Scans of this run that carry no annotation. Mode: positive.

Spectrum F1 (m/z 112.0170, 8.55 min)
(110.014 | 999)
(112.016 | 657)
(97.007 | 592)
(109.018 | 500)

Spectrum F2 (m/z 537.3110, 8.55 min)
(537.312 | 999)
(534.418 | 234)
(89.060 | 212)
(151.089 | 206)
(308.304 | 183)
(318.165 | 183)
(349.770 | 181)
(191.107 | 178)
(517.313 | 178)
(488.916 | 166)
(535.810 | 166)
(281.245 | 158)
(535.362 | 152)
(120.988 | 150)
(335.122 | 150)
(440.078 | 150)
(490.038 | 147)
(495.275 | 147)
(133.086 | 138)
(185.891 | 135)
(384.008 | 135)
(329.285 | 133)
(521.508 | 130)
(90.978 | 124)
(149.055 | 124)
(315.141 | 124)
(421.242 | 124)
(522.289 | 124)

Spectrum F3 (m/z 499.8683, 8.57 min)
(279.209 | 999)
(186.105 | 597)
(268.214 | 467)
(320.919 | 372)
(329.245 | 360)
(432.347 | 360)
(349.205 | 349)
(202.073 | 343)
(260.245 | 319)
(195.112 | 296)
(259.191 | 296)
(289.239 | 296)
(366.263 | 296)
(112.117 | 290)
(117.088 | 290)
(306.749 | 290)
(173.150 | 284)
(226.221 | 284)
(295.267 | 278)
(215.011 | 272)
(291.216 | 272)
(416.234 | 272)
(212.239 | 266)
(334.184 | 260)
(385.325 | 260)
(462.398 | 260)
(497.361 | 260)
(100.120 | 254)

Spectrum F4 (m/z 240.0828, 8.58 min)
(172.096 | 999)
(240.083 | 776)
(182.078 | 335)
(85.099 | 296)
(81.070 | 268)
(123.121 | 268)
(158.087 | 240)
(180.088 | 240)
(127.036 | 223)
(195.073 | 223)
(90.974 | 190)
(173.103 | 100)

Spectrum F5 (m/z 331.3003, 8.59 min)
(331.305 | 999)
(313.294 | 656)
(329.199 | 467)
(259.874 | 452)
(315.215 | 438)
(266.229 | 423)
(250.169 | 401)
(117.076 | 394)
(315.289 | 394)
(131.090 | 372)
(221.978 | 372)
(147.082 | 365)
(329.155 | 335)
(167.140 | 328)
(261.231 | 328)
(261.038 | 321)
(113.079 | 314)
(116.966 | 270)
(230.140 | 262)
(295.182 | 262)
(313.048 | 262)
(231.091 | 248)
(267.898 | 211)
(329.224 | 117)
(196.871 | 44)

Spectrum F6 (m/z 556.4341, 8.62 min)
(556.435 | 999)
(308.221 | 342)
(334.270 | 307)
(338.234 | 206)
(512.028 | 195)
(301.210 | 179)
(220.060 | 171)
(554.359 | 168)
(164.142 | 163)
(292.218 | 160)
(149.132 | 157)
(335.273 | 157)
(98.095 | 155)
(124.113 | 152)
(297.173 | 149)
(554.864 | 149)
(196.133 | 147)
(484.308 | 147)
(81.030 | 144)
(144.100 | 144)
(277.216 | 144)
(466.159 | 144)
(87.047 | 141)
(293.024 | 141)
(510.949 | 141)
(93.064 | 138)
(200.165 | 138)
(219.214 | 138)

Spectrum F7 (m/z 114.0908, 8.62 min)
(114.091 | 999)
(113.071 | 225)
(113.098 | 190)
(114.126 | 132)

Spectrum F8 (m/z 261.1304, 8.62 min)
(261.130 | 999)
(237.993 | 223)
(192.070 | 143)
(140.067 | 127)
(157.035 | 127)
(194.094 | 118)
(186.108 | 37)

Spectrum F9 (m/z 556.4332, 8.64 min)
(556.436 | 999)
(308.220 | 292)
(334.270 | 166)
(115.116 | 147)
(342.768 | 140)
(335.276 | 134)
(532.103 | 127)
(182.102 | 120)
(205.160 | 115)
(101.057 | 113)
(173.101 | 113)
(308.250 | 113)
(173.976 | 111)
(93.070 | 110)
(111.084 | 108)
(112.078 | 106)
(161.129 | 104)
(227.149 | 103)
(553.879 | 103)
(207.018 | 101)
(123.112 | 99)
(554.424 | 99)
(277.239 | 97)
(521.468 | 97)
(145.102 | 95)
(184.132 | 95)
(262.247 | 95)
(389.108 | 95)

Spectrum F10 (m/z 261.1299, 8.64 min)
(261.130 | 999)
(209.908 | 539)
(184.093 | 404)
(184.884 | 376)
(125.087 | 354)
(258.715 | 326)
(112.075 | 283)
(112.092 | 248)
(199.086 | 191)
(172.090 | 106)

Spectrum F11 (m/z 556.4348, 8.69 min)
(556.432 | 999)
(308.221 | 569)
(334.275 | 362)
(553.888 | 336)
(541.397 | 275)
(413.272 | 242)
(298.103 | 239)
(309.226 | 200)
(168.106 | 197)
(240.190 | 197)
(201.108 | 194)
(167.042 | 188)
(185.883 | 188)
(371.180 | 184)
(554.375 | 184)
(554.892 | 184)
(167.073 | 181)
(283.215 | 181)
(410.765 | 181)
(553.383 | 181)
(269.149 | 178)
(265.263 | 175)
(160.155 | 171)
(201.018 | 171)
(415.286 | 168)
(248.243 | 165)
(312.240 | 165)
(421.255 | 165)

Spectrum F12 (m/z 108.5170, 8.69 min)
(108.079 | 999)
(108.520 | 896)

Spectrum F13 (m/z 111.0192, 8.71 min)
(109.040 | 999)
(97.011 | 983)
(109.014 | 856)
(98.954 | 840)
(106.013 | 777)
(100.016 | 761)
(109.136 | 238)

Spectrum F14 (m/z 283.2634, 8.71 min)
(283.266 | 999)
(97.062 | 835)
(237.221 | 742)
(219.241 | 657)
(85.103 | 500)
(200.123 | 442)
(95.085 | 435)
(219.983 | 428)
(125.094 | 421)
(134.102 | 407)
(217.080 | 407)
(195.176 | 392)
(228.920 | 385)
(214.987 | 357)
(183.099 | 342)
(237.980 | 342)
(133.089 | 328)
(233.904 | 314)
(219.211 | 293)
(171.147 | 278)
(189.998 | 264)
(279.910 | 264)
(170.101 | 257)
(163.150 | 243)
(129.081 | 235)
(140.899 | 221)
(216.918 | 207)
(198.831 | 164)

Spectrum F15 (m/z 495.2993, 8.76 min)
(495.303 | 999)
(475.285 | 474)
(151.096 | 460)
(177.126 | 452)
(358.972 | 430)
(449.882 | 430)
(289.164 | 401)
(115.086 | 387)
(435.394 | 379)
(181.952 | 372)
(172.991 | 365)
(369.129 | 365)
(359.156 | 350)
(323.256 | 335)
(212.992 | 328)
(172.095 | 314)
(173.095 | 306)
(448.854 | 306)
(476.321 | 306)
(242.079 | 292)
(479.812 | 292)
(480.208 | 292)
(493.406 | 292)
(268.120 | 284)
(225.131 | 277)
(412.253 | 262)
(451.367 | 262)
(463.335 | 262)

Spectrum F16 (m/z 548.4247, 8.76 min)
(233.174 | 999)
(272.699 | 468)
(536.998 | 462)
(185.138 | 456)
(359.252 | 412)
(528.472 | 412)
(227.947 | 400)
(300.221 | 400)
(124.089 | 393)
(240.203 | 387)
(116.120 | 381)
(545.851 | 381)
(330.230 | 375)
(542.391 | 375)
(117.088 | 368)
(298.741 | 368)
(360.246 | 368)
(115.113 | 356)
(331.222 | 356)
(350.257 | 350)
(416.376 | 350)
(377.213 | 343)
(176.985 | 337)
(268.118 | 337)
(275.230 | 337)
(339.243 | 337)
(340.709 | 337)
(385.450 | 331)

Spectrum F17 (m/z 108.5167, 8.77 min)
(107.966 | 999)
(108.516 | 454)

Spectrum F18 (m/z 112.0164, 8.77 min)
(100.015 | 999)
(107.014 | 749)
(110.015 | 554)
(98.009 | 531)
(106.012 | 515)
(89.003 | 508)
(107.061 | 141)

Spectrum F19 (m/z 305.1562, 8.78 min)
(305.155 | 999)
(212.048 | 404)
(136.073 | 351)
(248.146 | 333)
(285.280 | 333)
(125.098 | 327)
(258.885 | 315)
(158.962 | 268)
(113.060 | 238)
(241.008 | 220)
(90.976 | 214)
(303.173 | 214)
(251.123 | 196)
(219.052 | 77)
(132.995 | 48)

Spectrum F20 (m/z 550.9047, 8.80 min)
(115.111 | 999)
(117.090 | 861)
(173.149 | 861)
(214.153 | 723)
(550.896 | 502)
(536.992 | 480)
(231.192 | 447)
(301.708 | 397)
(301.217 | 392)
(185.130 | 386)
(541.347 | 381)
(402.843 | 375)
(256.195 | 370)
(388.297 | 370)
(317.220 | 364)
(542.369 | 364)
(141.163 | 359)
(481.979 | 359)
(261.209 | 353)
(286.210 | 353)
(264.196 | 342)
(428.318 | 342)
(331.210 | 337)
(459.744 | 337)
(340.248 | 331)
(419.221 | 331)
(487.336 | 326)
(133.976 | 320)

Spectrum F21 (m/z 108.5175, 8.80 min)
(100.512 | 999)

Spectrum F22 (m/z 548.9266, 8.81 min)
(231.195 | 999)
(243.174 | 913)
(305.751 | 788)
(539.937 | 682)
(214.154 | 672)
(272.201 | 663)
(277.855 | 653)
(205.143 | 624)
(117.094 | 615)
(208.976 | 615)
(215.157 | 615)
(333.218 | 615)
(546.860 | 615)
(173.153 | 605)
(537.022 | 596)
(157.133 | 586)
(251.185 | 586)
(301.212 | 586)
(543.384 | 586)
(528.972 | 577)
(315.240 | 567)
(431.117 | 567)
(547.395 | 557)
(528.482 | 547)
(386.814 | 538)
(115.110 | 528)
(298.732 | 528)
(329.235 | 528)

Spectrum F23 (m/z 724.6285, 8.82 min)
(707.591 | 999)
(724.627 | 907)
(117.088 | 779)
(103.077 | 733)
(113.134 | 651)
(583.380 | 614)
(722.616 | 596)
(113.115 | 568)
(258.929 | 550)
(655.421 | 550)
(718.747 | 550)
(87.047 | 541)
(159.140 | 541)
(101.059 | 532)
(297.242 | 513)
(723.124 | 513)
(105.028 | 504)
(659.458 | 504)
(85.097 | 495)
(214.149 | 495)
(322.124 | 495)
(679.461 | 495)
(722.354 | 495)
(496.830 | 486)
(723.065 | 486)
(132.068 | 477)
(235.222 | 477)
(265.282 | 477)

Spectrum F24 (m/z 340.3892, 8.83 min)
(340.393 | 999)
(338.347 | 438)
(189.007 | 289)
(254.099 | 268)
(80.946 | 256)
(158.156 | 244)
(204.909 | 227)
(224.207 | 198)
(126.103 | 186)
(163.074 | 169)
(256.259 | 165)
(268.260 | 165)
(271.162 | 165)
(273.048 | 140)
(137.128 | 132)
(218.943 | 45)

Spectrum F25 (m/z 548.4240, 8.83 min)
(115.111 | 999)
(173.154 | 949)
(330.225 | 779)
(289.168 | 739)
(308.220 | 719)
(313.213 | 699)
(537.016 | 699)
(269.058 | 679)
(185.125 | 669)
(298.742 | 649)
(215.154 | 599)
(417.119 | 599)
(243.176 | 589)
(527.984 | 589)
(537.993 | 589)
(231.194 | 569)
(280.958 | 559)
(283.235 | 559)
(543.393 | 559)
(272.201 | 549)
(537.491 | 549)
(106.944 | 539)
(545.358 | 539)
(257.186 | 529)
(284.810 | 529)
(535.511 | 529)
(123.052 | 519)
(311.208 | 519)

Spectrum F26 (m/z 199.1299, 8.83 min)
(199.128 | 999)
(98.926 | 289)
(155.971 | 231)
(181.157 | 209)
(182.956 | 164)

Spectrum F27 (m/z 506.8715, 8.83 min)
(257.194 | 999)
(499.372 | 826)
(85.099 | 611)
(212.981 | 570)
(318.009 | 570)
(382.331 | 537)
(179.068 | 528)
(200.050 | 520)
(203.194 | 520)
(403.202 | 503)
(429.306 | 495)
(461.185 | 487)
(489.312 | 487)
(202.116 | 479)
(381.321 | 471)
(505.310 | 471)
(352.893 | 462)
(437.218 | 462)
(425.344 | 454)
(195.173 | 446)
(383.023 | 446)
(273.159 | 438)
(233.175 | 429)
(300.800 | 429)
(146.124 | 421)
(217.079 | 421)
(176.043 | 405)
(316.777 | 396)

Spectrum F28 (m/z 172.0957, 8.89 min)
(172.099 | 999)
(87.045 | 382)
(138.975 | 213)
(109.101 | 202)

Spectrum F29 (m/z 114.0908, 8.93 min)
(114.091 | 999)
(113.111 | 263)
(113.072 | 177)
(114.113 | 126)

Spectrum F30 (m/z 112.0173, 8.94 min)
(93.958 | 999)
(88.005 | 967)
(107.020 | 951)
(83.058 | 856)
(101.956 | 460)

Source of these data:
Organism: Homo sapiens
Mass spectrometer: maXis
Study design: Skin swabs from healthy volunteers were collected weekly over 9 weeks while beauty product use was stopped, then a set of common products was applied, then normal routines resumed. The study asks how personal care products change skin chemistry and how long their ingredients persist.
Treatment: personal products before study
Clinical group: healthy
Time: week 0
Method: C18 positive ESI, maXis Q-TOF
Material: skin swab, Face
Study: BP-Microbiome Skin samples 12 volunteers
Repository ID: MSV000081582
